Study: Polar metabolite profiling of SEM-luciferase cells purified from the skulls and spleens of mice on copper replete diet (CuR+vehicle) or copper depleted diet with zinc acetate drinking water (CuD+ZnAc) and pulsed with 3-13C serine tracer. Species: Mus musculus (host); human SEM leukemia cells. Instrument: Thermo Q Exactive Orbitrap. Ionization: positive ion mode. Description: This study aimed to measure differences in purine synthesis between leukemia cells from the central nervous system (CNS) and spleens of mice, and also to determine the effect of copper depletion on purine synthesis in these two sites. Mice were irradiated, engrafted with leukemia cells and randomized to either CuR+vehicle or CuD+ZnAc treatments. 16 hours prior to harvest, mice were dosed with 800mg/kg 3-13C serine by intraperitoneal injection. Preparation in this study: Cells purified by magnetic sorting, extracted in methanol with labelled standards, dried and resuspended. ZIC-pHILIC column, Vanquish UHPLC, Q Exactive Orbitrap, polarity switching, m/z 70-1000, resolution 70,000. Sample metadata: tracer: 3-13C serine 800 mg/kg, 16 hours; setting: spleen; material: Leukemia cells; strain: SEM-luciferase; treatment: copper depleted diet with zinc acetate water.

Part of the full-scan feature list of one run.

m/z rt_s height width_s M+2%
300.253 946 4.4e4 7 -
162.054 947 5.7e4 44 -
322.896 948 6.0e4 14 -
147.080 951 5.4e4 14 -
216.084 951 5.1e4 11 -
280.181 952 5.4e4 14 -
350.289 953 8.2e4 107 -
257.216 953 8.2e4 102 -
178.049 953 6.2e4 26 -
267.076 953 6.1e4 8 -
506.224 953 6.0e4 9 -
152.056 953 5.9e4 22 -
344.191 953 5.9e4 11 -
675.643 953 5.9e4 20 -
168.945 953 5.5e4 9 -
431.359 954 4.4e5 107 -
119.085 954 2.2e5 16 -
175.147 954 1.5e5 125 -
709.758 954 8.9e4 15 -
144.101 954 7.9e4 250 -
118.082 954 7.3e4 19 -
284.212 954 6.9e4 44 -
721.474 954 6.7e4 18 -
191.142 954 6.6e4 9 -
173.132 954 6.5e4 13 -
301.129 954 6.4e4 31 -
309.215 954 5.8e4 28 -
380.318 954 5.8e4 16 -
358.185 954 5.2e4 7 -
280.974 954 5.1e4 14 -
436.317 955 2.2e5 92 -
254.169 955 9.5e4 71 -
214.105 955 7.1e4 86 -
172.188 955 6.1e4 20 -
250.138 955 5.8e4 27 -
220.130 957 9.0e4 128 -
358.279 957 6.9e4 47 -
216.120 957 6.5e4 9 -
224.089 958 7.9e4 134 -
199.169 958 5.6e4 15 -
383.380 959 2.3e5 72 -
370.313 959 8.4e4 179 -
366.281 959 7.6e4 165 -
150.127 959 7.0e4 15 -
115.086 959 6.0e4 48 -
142.141 959 5.8e4 29 -
240.118 959 5.6e4 13 -
340.196 960 1.1e5 102 -
258.199 960 7.1e4 86 -
181.158 960 6.6e4 15 -
798.967 961 1.2e5 28 -
351.921 961 7.3e4 22 -
262.136 961 6.4e4 14 -
384.291 961 6.3e4 28 -
274.157 961 6.3e4 32 -
254.102 961 6.2e4 6 -
234.181 961 6.0e4 12 -
183.964 961 5.9e4 80 -
118.081 963 9.4e4 72 -
238.139 963 7.4e4 128 -
297.231 963 7.0e4 41 -
282.270 963 6.6e4 46 -
99.055 963 6.3e4 15 -
278.202 963 6.3e4 27 -
129.102 963 4.8e4 8 -
180.894 964 9.8e4 207 -
183.137 964 7.8e4 141 -
238.103 964 6.5e4 19 -
307.256 964 6.4e4 34 -
382.111 964 5.3e4 13 -
119.085 965 2.0e5 5 -
188.091 965 7.0e4 62 -
424.341 965 6.7e4 44 -
577.381 965 6.7e4 8 -
227.125 966 5.8e4 46 -
210.183 967 1.4e5 114 -
217.188 967 1.0e5 68 -
324.276 967 8.0e4 93 -
285.197 967 7.5e4 151 -
89.071 967 7.2e4 232 -
277.171 967 7.0e4 78 -
147.080 967 5.8e4 28 -
76.075 967 5.7e4 15 -
142.049 967 5.6e4 16 -
70.065 967 5.5e4 45 -
415.367 968 9.8e4 100 -
273.025 968 8.0e4 112 -
268.147 968 6.7e4 21 -
88.021 968 6.5e4 62 -
162.091 968 6.1e4 19 -
280.181 968 5.6e4 7 -
273.246 970 5.2e5 88 -
330.250 970 1.2e5 89 -
302.221 970 7.9e4 55 -
283.181 970 7.9e4 132 -
227.099 970 7.9e4 158 -
208.095 970 7.3e4 132 -
506.225 970 5.5e4 8 -
160.060 970 5.2e4 11 -
240.155 971 8.5e4 117 -
180.174 971 6.8e4 68 -
259.230 971 4.9e4 14 -
709.759 972 8.0e4 11 -
126.066 972 7.6e4 144 -
202.143 972 7.3e4 73 -
201.167 972 7.1e4 34 -
344.300 972 6.7e4 80 -
228.210 972 6.4e4 13 -
244.927 972 6.4e4 12 -
204.085 972 6.1e4 32 -
245.217 972 6.1e4 68 -
675.643 972 5.6e4 11 -
710.045 973 1.1e5 25 -
254.205 973 8.1e4 124 -
356.263 973 7.2e4 68 -
145.985 973 6.8e4 119 -
282.123 973 6.5e4 21 -
421.313 973 6.5e4 42 -
270.235 973 5.9e4 7 -
289.239 974 2.7e5 84 -
183.039 974 8.9e4 152 -
256.257 974 7.0e4 92 -
168.138 974 7.0e4 12 -
226.104 974 6.1e4 93 -
324.203 975 3.8e5 89 -
296.034 975 2.8e5 85 -
339.248 975 1.7e5 84 -
274.249 975 9.0e4 91 -
274.986 975 7.6e4 86 -
301.273 975 7.3e4 167 -
140.106 975 6.5e4 55 -
203.061 977 1.2e5 124 -
197.153 977 5.3e4 12 -
284.187 978 1.2e5 86 -
621.408 978 8.8e4 66 -
196.132 978 7.4e4 94 -
226.141 978 7.3e4 41 -
183.101 978 6.3e4 80 -
236.124 978 5.9e4 22 -
322.896 978 5.5e4 16 -
239.123 978 5.3e4 8 -
229.175 979 8.6e4 143 -
272.214 979 7.6e4 76 -
139.075 979 7.2e4 68 -
288.244 979 6.2e4 35 -
340.332 979 5.8e4 8 -
177.039 979 5.7e4 8 -
89.079 979 5.6e4 29 -
196.169 979 5.4e4 22 -
171.076 980 6.5e4 63 -
309.215 980 5.0e4 11 -
83.085 980 5.0e4 15 -
316.271 981 9.3e4 92 -
396.178 984 6.5e4 43 -
195.137 984 6.1e4 15 -
262.136 984 5.9e4 18 -
115.086 984 5.9e4 44 -
354.175 985 6.2e4 11 -
121.101 986 6.0e4 26 -
216.120 986 5.4e4 5 -
614.450 987 5.7e4 18 -
76.075 987 4.6e4 6 -
176.102 988 4.0e5 33 -
188.091 988 5.9e4 30 -
142.141 988 5.7e4 19 -
307.255 988 4.6e4 11 -
172.115 990 7.6e4 118 -
675.643 990 6.1e4 17 -
242.134 990 5.9e4 18 -
301.129 990 5.5e4 25 -
300.205 990 5.4e4 12 -
238.103 990 5.0e4 24 -
200.091 991 7.4e4 92 -
165.067 991 6.7e4 67 -
577.380 991 5.6e4 61 -
152.016 991 5.4e4 12 -
371.144 991 5.3e4 15 -
752.484 991 5.2e4 12 -
709.758 992 9.5e4 13 -
180.174 992 6.1e4 14 -
82.013 992 5.8e4 28 -
281.165 992 5.2e4 18 -
184.169 992 4.4e4 9 -
119.085 993 2.6e5 20 -
155.117 993 5.8e4 7 -
152.056 993 5.0e4 19 -
72.044 993 5.0e4 7 -
146.092 994 1.1e5 67 -
142.049 994 5.5e4 52 -
533.354 994 5.4e4 31 -
282.123 994 5.1e4 13 -
118.082 996 1.0e5 44 -
384.291 996 7.0e4 17 -
162.091 996 5.5e4 9 -
489.332 997 5.8e4 25 -
181.060 997 5.2e4 45 -
380.318 997 5.0e4 7 -
147.076 998 5.3e4 31 -
294.160 998 4.5e4 12 -
195.137 999 4.7e4 11 -
